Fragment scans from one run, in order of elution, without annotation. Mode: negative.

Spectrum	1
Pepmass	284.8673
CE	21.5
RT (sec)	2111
Ion m/z,relative abundance
112.9841,0.15
158.8895,0.13
252.8770,1.00
284.8672,0.05
END

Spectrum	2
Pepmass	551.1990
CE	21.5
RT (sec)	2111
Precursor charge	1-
Ion m/z,relative abundance
68.9943,0.10
112.9843,1.00
END

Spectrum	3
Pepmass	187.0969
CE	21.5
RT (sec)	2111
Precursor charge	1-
Ion m/z,relative abundance
59.0123,0.01
99.9242,0.03
115.9195,0.02
116.9274,0.02
125.0600,0.02
125.0959,0.55
126.0992,0.03
129.0550,0.01
142.8971,0.12
143.0703,0.03
143.8978,0.13
158.8919,0.15
159.8930,0.19
169.0860,0.02
187.0969,1.00
END

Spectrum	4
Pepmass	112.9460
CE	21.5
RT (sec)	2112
Ion m/z,relative abundance
59.0488,0.02
68.9943,1.00
END

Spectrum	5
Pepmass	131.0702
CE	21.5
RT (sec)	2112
Ion m/z,relative abundance
85.0644,0.52
87.0436,1.00
113.9249,0.22
131.0702,0.61
END

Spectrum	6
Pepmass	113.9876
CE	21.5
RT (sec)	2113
Ion m/z,relative abundance
57.0330,0.04
59.0486,0.05
68.9943,1.00
69.9976,0.88
113.9877,0.16
END

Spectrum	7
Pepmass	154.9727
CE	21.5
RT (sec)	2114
Ion m/z,relative abundance
58.9900,0.12
60.9856,0.29
68.9942,0.18
70.0913,0.04
70.0956,0.02
83.0488,0.02
101.0370,0.02
111.0441,0.02
111.0803,0.02
112.9843,1.00
154.9730,0.03
END

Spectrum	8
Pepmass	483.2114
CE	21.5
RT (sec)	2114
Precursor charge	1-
Ion m/z,relative abundance
95.9155,0.14
100.9322,0.28
112.9846,0.59
115.9195,0.49
158.9745,1.00
310.6691,0.19
324.6606,0.15
END

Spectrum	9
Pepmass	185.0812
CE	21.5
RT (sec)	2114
Ion m/z,relative abundance
56.9763,0.03
64.0906,0.03
71.0758,0.09
71.0808,0.07
71.0841,0.06
97.0647,0.04
119.9301,0.03
123.0805,0.10
125.0958,0.18
140.8987,0.61
141.0909,0.66
156.8938,1.00
185.0811,0.42
END

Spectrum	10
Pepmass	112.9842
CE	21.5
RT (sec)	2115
Ion m/z,relative abundance
68.9943,1.00
112.9843,0.09
END

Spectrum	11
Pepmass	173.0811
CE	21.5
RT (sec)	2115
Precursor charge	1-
Ion m/z,relative abundance
59.0123,0.06
76.9573,0.06
78.9530,0.07
111.0802,0.67
112.9843,0.11
127.1110,0.03
129.0547,0.05
129.0907,0.04
129.8780,0.03
155.8855,0.03
156.8939,0.05
173.0811,1.00
END

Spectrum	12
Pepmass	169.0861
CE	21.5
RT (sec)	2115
Ion m/z,relative abundance
69.0330,0.03
71.0487,0.09
83.0485,0.04
97.0644,0.06
123.0797,0.03
125.0592,0.06
125.0960,1.00
126.0993,0.03
141.0915,0.02
163.9049,0.02
169.0860,0.45
END

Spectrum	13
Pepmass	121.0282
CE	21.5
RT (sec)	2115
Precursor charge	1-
Ion m/z,relative abundance
67.2202,0.02
70.3067,0.11
70.3110,0.07
80.5584,0.02
94.0284,0.06
96.4919,0.02
109.6277,0.03
121.0282,1.00
END

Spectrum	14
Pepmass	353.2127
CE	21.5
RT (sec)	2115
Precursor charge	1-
Ion m/z,relative abundance
108.0702,0.01
353.2124,1.00
END

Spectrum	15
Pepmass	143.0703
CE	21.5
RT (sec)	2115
Ion m/z,relative abundance
99.0438,0.62
100.0760,0.74
106.9649,0.65
113.9252,0.73
143.0706,1.00
END

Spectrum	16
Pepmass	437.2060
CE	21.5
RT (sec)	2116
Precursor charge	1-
Ion m/z,relative abundance
68.9943,0.10
69.8129,0.05
112.9843,1.00
END

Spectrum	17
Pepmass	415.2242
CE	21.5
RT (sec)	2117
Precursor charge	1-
Ion m/z,relative abundance
69.0588,0.72
112.9844,1.00
117.8696,0.74
163.2130,0.91
362.8820,0.79
END

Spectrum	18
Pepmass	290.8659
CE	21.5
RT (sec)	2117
Ion m/z,relative abundance
164.8884,0.10
258.8475,0.03
258.8758,1.00
290.8646,0.02
END

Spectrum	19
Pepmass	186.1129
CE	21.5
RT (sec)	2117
Ion m/z,relative abundance
59.0124,0.02
66.0539,0.01
70.0737,0.06
70.0781,0.06
83.1123,0.01
97.0644,0.02
99.9245,0.02
112.9842,0.02
125.0598,0.02
125.0960,0.56
142.0948,0.02
142.1227,0.01
142.8972,0.10
143.1073,0.02
158.8920,0.19
169.0868,0.02
186.1129,1.00
END

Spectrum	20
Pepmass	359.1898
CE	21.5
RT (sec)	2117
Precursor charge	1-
Ion m/z,relative abundance
58.9243,0.08
68.8800,1.00
112.9842,0.24
233.1643,0.40
295.1827,0.20
317.0179,0.10
359.1860,0.10
END

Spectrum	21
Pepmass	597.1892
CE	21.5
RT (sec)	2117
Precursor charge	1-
Ion m/z,relative abundance
52.9744,0.02
100.9324,0.19
112.9843,0.14
115.9195,0.43
158.9745,1.00
518.7669,0.02
END

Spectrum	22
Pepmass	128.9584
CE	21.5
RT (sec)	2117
Ion m/z,relative abundance
52.8943,0.09
61.9869,0.15
70.0554,1.00
85.0280,0.76
101.0230,0.26
END

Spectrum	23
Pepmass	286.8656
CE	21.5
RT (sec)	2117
Ion m/z,relative abundance
67.8949,0.03
71.0146,0.04
92.9266,0.07
108.9797,0.03
112.9841,0.17
160.8880,0.09
254.8754,1.00
254.9021,0.06
286.8648,0.05
END

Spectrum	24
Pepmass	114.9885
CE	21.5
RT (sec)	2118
Ion m/z,relative abundance
68.9943,1.00
69.9976,0.07
70.9158,0.14
70.9197,0.07
71.0123,0.08
71.0485,0.04
97.9297,0.07
98.0234,0.05
99.1062,0.04
99.9244,0.29
114.9886,0.05
END

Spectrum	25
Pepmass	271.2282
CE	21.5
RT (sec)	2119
Ion m/z,relative abundance
59.0123,0.03
68.9941,0.05
88.9046,0.02
101.8856,0.02
112.9843,0.84
177.8440,0.03
225.2228,0.02
271.2280,1.00
END

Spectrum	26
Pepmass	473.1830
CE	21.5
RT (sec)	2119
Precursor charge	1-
Ion m/z,relative abundance
63.4306,0.03
68.9942,0.09
70.5544,0.20
78.2256,0.03
79.3876,0.03
112.9842,1.00
126.5133,0.02
408.7654,0.03
END

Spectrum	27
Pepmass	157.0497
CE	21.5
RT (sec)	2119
Ion m/z,relative abundance
71.0780,0.19
71.0819,0.11
89.0229,0.45
95.0487,0.07
97.0642,0.04
98.9375,0.28
113.0596,0.66
113.0957,0.06
113.9249,1.00
115.0282,0.05
125.8719,0.04
129.0551,0.05
157.0498,0.22
END

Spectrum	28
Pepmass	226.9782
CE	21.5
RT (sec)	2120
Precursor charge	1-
Ion m/z,relative abundance
68.9942,0.08
112.9842,1.00
END

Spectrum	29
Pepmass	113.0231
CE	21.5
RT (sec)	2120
Ion m/z,relative abundance
59.0488,0.02
68.9943,1.00
END

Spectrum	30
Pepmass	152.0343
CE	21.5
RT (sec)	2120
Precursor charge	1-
Ion m/z,relative abundance
78.9574,0.03
108.0438,0.06
109.0281,0.03
109.0644,0.04
110.9888,0.03
152.0343,1.00
END

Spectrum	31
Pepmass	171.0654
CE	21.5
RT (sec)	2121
Ion m/z,relative abundance
68.9941,0.09
74.9604,0.29
76.9560,0.50
99.0797,0.05
102.9552,0.09
109.0643,0.14
112.9842,1.00
117.0077,0.05
127.0753,0.68
127.1115,0.12
147.0296,0.05
171.0653,0.40
END

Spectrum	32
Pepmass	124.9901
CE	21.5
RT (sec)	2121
Ion m/z,relative abundance
71.0764,0.27
71.0807,0.19
71.0839,0.14
96.9587,0.81
124.9902,1.00
END

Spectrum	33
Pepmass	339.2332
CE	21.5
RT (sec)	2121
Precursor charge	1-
Ion m/z,relative abundance
163.1115,0.04
339.2330,1.00
END

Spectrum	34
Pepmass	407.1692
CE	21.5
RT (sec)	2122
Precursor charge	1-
Ion m/z,relative abundance
59.9055,0.02
68.9941,0.09
112.9842,1.00
161.1771,0.03
271.7433,0.03
356.3239,0.02
394.0167,0.03
END

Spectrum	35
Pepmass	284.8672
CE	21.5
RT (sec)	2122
Ion m/z,relative abundance
60.8945,0.02
112.9843,0.09
158.8900,0.11
252.8772,1.00
284.8668,0.04
END

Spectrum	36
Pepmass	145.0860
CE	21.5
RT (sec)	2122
Ion m/z,relative abundance
83.0488,0.34
99.0800,0.22
100.9321,0.32
101.0595,0.42
115.9194,1.00
116.9194,0.13
116.9269,0.09
142.1062,0.03
145.0859,0.40
END

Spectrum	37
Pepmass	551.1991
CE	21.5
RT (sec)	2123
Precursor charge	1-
Ion m/z,relative abundance
68.9943,0.12
112.9843,1.00
END

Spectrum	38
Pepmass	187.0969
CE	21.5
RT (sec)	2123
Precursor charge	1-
Ion m/z,relative abundance
59.0122,0.02
70.0530,0.02
70.0571,0.07
99.9243,0.03
112.9840,0.02
115.9195,0.03
125.0959,0.54
126.0991,0.03
142.8971,0.12
143.0698,0.02
143.8978,0.10
158.8920,0.18
159.8930,0.20
169.0858,0.02
187.0970,1.00
END

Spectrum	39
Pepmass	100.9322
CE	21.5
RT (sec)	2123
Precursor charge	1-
Ion m/z,relative abundance
65.0393,0.03
100.9322,1.00
END

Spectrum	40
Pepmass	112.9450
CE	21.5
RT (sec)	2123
Ion m/z,relative abundance
59.0488,0.02
68.9943,1.00
END

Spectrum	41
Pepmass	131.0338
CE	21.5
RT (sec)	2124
Ion m/z,relative abundance
85.0645,0.32
87.0437,1.00
113.0235,0.12
113.9250,0.20
131.0337,0.50
END

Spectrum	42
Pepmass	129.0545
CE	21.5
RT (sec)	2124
Ion m/z,relative abundance
61.9868,0.32
85.0280,1.00
101.0230,0.57
129.0544,0.36
END

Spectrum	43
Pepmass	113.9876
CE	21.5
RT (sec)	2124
Ion m/z,relative abundance
57.0331,0.03
59.0488,0.07
68.9943,1.00
69.9976,0.88
113.9877,0.18
END

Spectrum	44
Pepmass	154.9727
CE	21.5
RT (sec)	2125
Ion m/z,relative abundance
58.9900,0.13
60.9856,0.26
68.9942,0.17
101.0367,0.02
111.0438,0.03
111.0803,0.03
112.9843,1.00
154.9730,0.02
END

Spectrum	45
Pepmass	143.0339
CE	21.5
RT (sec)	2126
Ion m/z,relative abundance
70.8823,1.00
79.0798,0.24
99.0443,0.35
100.0756,0.25
143.0342,0.32
END

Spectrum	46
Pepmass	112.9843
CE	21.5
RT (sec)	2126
Ion m/z,relative abundance
59.0488,0.02
68.9943,1.00
112.9842,0.09
END

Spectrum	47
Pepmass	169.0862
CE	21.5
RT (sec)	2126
Ion m/z,relative abundance
55.0173,0.02
58.8973,0.02
71.0487,0.11
83.0487,0.03
97.0643,0.07
110.1161,0.02
123.0804,0.05
125.0594,0.07
125.0959,1.00
126.0995,0.03
134.8645,0.03
151.0744,0.03
169.0861,0.51
END

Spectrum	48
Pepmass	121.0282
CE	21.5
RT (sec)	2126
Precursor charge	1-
Ion m/z,relative abundance
85.0089,0.02
94.0284,0.03
100.8606,0.02
121.0282,1.00
END

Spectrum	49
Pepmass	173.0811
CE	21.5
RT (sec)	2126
Ion m/z,relative abundance
59.0123,0.09
62.9190,0.02
71.0128,0.03
76.9575,0.05
78.9531,0.05
83.0487,0.04
104.9524,0.02
111.0802,0.62
112.9842,0.11
127.1118,0.05
129.0542,0.04
129.0909,0.05
129.8781,0.04
155.8859,0.04
156.8943,0.03
161.9780,0.02
161.9919,0.02
173.0811,1.00
END

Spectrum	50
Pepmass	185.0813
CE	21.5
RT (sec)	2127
Ion m/z,relative abundance
97.0644,0.05
123.0799,0.05
125.0963,0.24
140.8987,0.66
141.0025,0.04
141.0544,0.06
141.0909,0.68
156.8938,1.00
185.0812,0.49
END

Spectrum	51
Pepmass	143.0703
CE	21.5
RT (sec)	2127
Ion m/z,relative abundance
71.0737,0.55
71.0788,1.00
71.0821,0.46
75.0072,0.28
99.0439,0.50
115.0399,0.28
143.0705,0.60
END

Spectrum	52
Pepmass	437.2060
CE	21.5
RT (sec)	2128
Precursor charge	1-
Ion m/z,relative abundance
68.9942,0.10
69.8128,0.05
112.9843,1.00
END

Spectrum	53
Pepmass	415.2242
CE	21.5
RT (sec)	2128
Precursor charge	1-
Ion m/z,relative abundance
70.0737,0.61
70.0779,1.00
112.9845,0.19
123.0436,0.17
295.3115,0.20
END

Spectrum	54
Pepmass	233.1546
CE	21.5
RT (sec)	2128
Ion m/z,relative abundance
97.0643,0.02
100.9248,0.02
112.9843,0.08
138.9989,0.29
144.9513,0.01
157.8843,0.08
158.8830,0.04
158.8923,0.08
158.9295,0.02
159.0652,0.05
159.8926,0.09
176.9416,0.02
188.9425,0.08
200.8652,0.04
200.9394,0.32
201.8646,0.04
201.9403,0.35
233.1521,1.00
END

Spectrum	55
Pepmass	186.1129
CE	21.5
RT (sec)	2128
Ion m/z,relative abundance
78.9243,0.01
112.9843,0.03
115.9189,0.02
125.0959,0.57
142.8971,0.14
158.8922,0.21
169.0862,0.02
186.1127,1.00
END

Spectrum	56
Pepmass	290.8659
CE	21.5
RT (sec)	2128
Ion m/z,relative abundance
112.9840,0.03
164.8881,0.13
258.8479,0.03
258.8758,1.00
258.9052,0.02
290.8651,0.04
END

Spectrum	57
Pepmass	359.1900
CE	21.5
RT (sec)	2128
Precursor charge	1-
Ion m/z,relative abundance
68.9884,0.18
112.9842,0.47
220.9788,0.18
233.1659,1.00
288.0829,0.18
295.1812,0.60
END

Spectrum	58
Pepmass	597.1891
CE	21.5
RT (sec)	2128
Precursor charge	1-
Ion m/z,relative abundance
100.9321,0.15
112.9843,0.18
115.9194,0.53
158.9745,1.00
475.8535,0.02
575.7211,0.03
END

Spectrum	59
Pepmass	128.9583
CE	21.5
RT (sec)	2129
Ion m/z,relative abundance
57.0461,0.15
85.0280,1.00
101.0229,0.41
END

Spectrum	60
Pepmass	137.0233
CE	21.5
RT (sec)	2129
Ion m/z,relative abundance
93.0331,1.00
93.0443,0.27
108.0204,0.22
137.0231,0.94
END

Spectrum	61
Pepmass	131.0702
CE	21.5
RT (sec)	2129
Ion m/z,relative abundance
54.0217,0.08
69.9473,0.49
69.9516,0.48
85.0645,0.27
87.0438,1.00
99.9246,0.12
113.0232,0.16
113.9250,0.28
131.0703,0.83
END

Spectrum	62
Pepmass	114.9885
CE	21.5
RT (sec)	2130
Ion m/z,relative abundance
53.9283,0.03
56.8936,0.03
59.0124,0.03
68.9943,1.00
69.9976,0.04
71.0122,0.07
71.0224,0.14
97.9299,0.04
99.9241,0.29
114.9887,0.09
END

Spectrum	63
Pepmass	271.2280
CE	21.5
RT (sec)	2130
Ion m/z,relative abundance
59.0125,0.02
68.9941,0.03
112.9842,0.74
271.2279,1.00
END

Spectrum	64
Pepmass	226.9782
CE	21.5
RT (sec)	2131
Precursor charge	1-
Ion m/z,relative abundance
68.9943,0.08
112.9843,1.00
END

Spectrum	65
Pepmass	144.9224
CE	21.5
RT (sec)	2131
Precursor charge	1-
Ion m/z,relative abundance
52.0786,0.04
81.0332,0.04
83.0488,0.38
99.0801,0.33
100.9323,0.45
101.0594,0.46
115.9194,1.00
127.0383,0.06
END

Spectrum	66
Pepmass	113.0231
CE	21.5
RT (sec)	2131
Ion m/z,relative abundance
68.9943,1.00
END

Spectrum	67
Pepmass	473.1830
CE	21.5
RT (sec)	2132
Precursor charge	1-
Ion m/z,relative abundance
58.0121,0.03
67.9176,0.02
68.9942,0.08
70.9669,0.13
112.9842,1.00
463.6578,0.02
END

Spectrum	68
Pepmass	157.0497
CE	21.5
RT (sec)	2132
Ion m/z,relative abundance
71.0729,0.07
71.0791,0.15
71.0827,0.10
85.0281,0.06
89.0230,0.44
98.9376,0.35
99.9238,0.04
113.0595,0.68
113.0963,0.05
113.9250,1.00
114.9887,0.05
139.0742,0.05
157.0495,0.18
END

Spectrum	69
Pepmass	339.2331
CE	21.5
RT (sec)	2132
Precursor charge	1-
Ion m/z,relative abundance
163.1116,0.04
339.2332,1.00
END

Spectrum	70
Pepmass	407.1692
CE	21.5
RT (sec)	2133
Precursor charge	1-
Ion m/z,relative abundance
68.9943,0.06
100.0019,0.03
112.9843,1.00
291.8852,0.03
397.7048,0.04
401.6701,0.03
END

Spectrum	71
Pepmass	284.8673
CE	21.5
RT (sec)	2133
Ion m/z,relative abundance
90.0416,0.03
112.9843,0.09
158.8894,0.11
252.8771,1.00
252.9033,0.06
284.8683,0.04
END

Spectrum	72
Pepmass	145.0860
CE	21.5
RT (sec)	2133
Ion m/z,relative abundance
50.9916,0.03
62.9050,0.03
74.9937,0.03
83.0488,0.40
99.0800,0.30
99.9243,0.07
100.9322,0.37
101.0595,0.32
101.9323,0.05
115.9194,1.00
116.9195,0.12
127.0382,0.04
145.0863,0.38
END

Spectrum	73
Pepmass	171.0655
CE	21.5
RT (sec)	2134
Ion m/z,relative abundance
68.9942,0.08
71.0774,0.15
71.0812,0.12
71.0846,0.07
74.9604,0.33
74.9640,0.05
76.9561,0.47
99.0799,0.08
102.9555,0.10
109.0650,0.10
112.9843,1.00
127.0752,0.77
127.1117,0.12
155.8775,0.07
171.0654,0.35
END

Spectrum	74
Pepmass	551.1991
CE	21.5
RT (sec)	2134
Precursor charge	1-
Ion m/z,relative abundance
68.9943,0.11
112.9843,1.00
END

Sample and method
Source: Solanum lycopersicum
Mass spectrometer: Thermo Q Exactive Plus Orbitrap
Study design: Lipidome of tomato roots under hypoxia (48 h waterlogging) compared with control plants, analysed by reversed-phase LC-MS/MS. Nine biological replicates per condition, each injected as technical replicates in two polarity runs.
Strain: Moneymaker
Material: roots
Treatment: control (no waterlogging)
Extract: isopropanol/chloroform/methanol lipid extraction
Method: C30 reversed phase, negative mode
Data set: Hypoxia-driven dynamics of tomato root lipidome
